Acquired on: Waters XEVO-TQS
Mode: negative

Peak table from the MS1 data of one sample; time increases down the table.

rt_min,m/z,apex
9.11,645.007,8.2e6
9.11,393.012,7.7e6
9.11,212.831,7.5e6
9.11,645.903,7.2e6
9.11,701.344,7.1e6
9.11,646.223,6.9e6
9.11,146.489,6.8e6
9.14,700.896,1.1e7
9.14,692.573,1.0e7
9.14,700.960,1.0e7
9.14,646.031,8.1e6
9.14,763.442,7.1e6
9.14,692.893,6.6e6
9.14,763.122,6.4e6
9.14,763.378,6.1e6
9.18,692.317,1.1e7
9.18,701.088,1.1e7
9.18,692.445,1.1e7
9.18,645.711,9.8e6
9.18,700.832,9.7e6
9.18,745.197,9.4e6
9.18,692.701,9.3e6
9.18,701.152,8.4e6
9.18,645.839,7.9e6
9.18,698.783,7.0e6
9.18,646.415,6.9e6
9.18,745.389,6.8e6
9.21,690.909,8.3e6
9.24,224.357,6.5e6
9.24,158.272,6.5e6
9.24,156.287,5.2e6
9.28,227.110,7.0e6
9.28,227.046,5.6e6
9.31,136.691,1.1e7
9.31,135.218,1.1e7
9.31,134.386,1.1e7
9.31,134.322,9.4e6
9.31,132.337,8.5e6
9.31,136.755,7.7e6
9.31,137.139,7.3e6
9.31,136.947,7.2e6
9.31,137.011,7.2e6
9.31,136.563,6.8e6
9.31,137.075,6.8e6
9.31,136.499,5.9e6
9.31,255.925,5.5e6
9.31,137.204,5.3e6
9.31,136.371,5.1e6
9.31,157.312,4.6e6
9.31,133.297,4.4e6
9.35,146.553,9.5e6
9.35,232.809,9.3e6
9.35,232.681,8.9e6
9.35,232.425,8.8e6
9.35,232.489,8.6e6
9.35,136.883,8.6e6
9.35,234.731,8.3e6
9.35,234.923,8.2e6
9.35,232.745,8.0e6
9.35,255.669,8.0e6
9.35,224.421,7.6e6
9.35,255.797,7.6e6
9.35,255.349,7.5e6
9.35,136.819,7.2e6
9.35,255.541,7.1e6
9.35,255.413,6.9e6
9.35,234.410,6.5e6
9.35,234.987,5.8e6
9.35,255.605,5.6e6
9.35,136.627,5.6e6
9.35,257.974,5.3e6
9.35,230.504,5.3e6
9.35,135.282,5.2e6
9.35,257.654,5.2e6
9.35,235.051,5.1e6
9.35,255.477,5.0e6
9.35,146.425,4.9e6
9.35,135.731,4.9e6
9.35,235.115,4.6e6
9.35,257.526,4.2e6
9.35,257.334,4.2e6
9.35,256.053,4.2e6
9.35,255.285,4.0e6
9.35,230.440,3.6e6
9.35,254.068,3.6e6
9.35,253.812,3.2e6
9.35,136.243,3.1e6
9.35,236.459,2.1e6
9.35,278.593,2.0e6
9.38,175.242,1.0e7
9.38,225.189,9.1e6
9.38,191.315,8.3e6
9.38,159.553,8.0e6
9.38,159.745,7.1e6
9.38,159.873,6.8e6
9.38,159.489,6.8e6
9.38,191.379,6.6e6
9.38,160.065,6.5e6
9.38,159.809,6.2e6
9.38,225.254,5.6e6
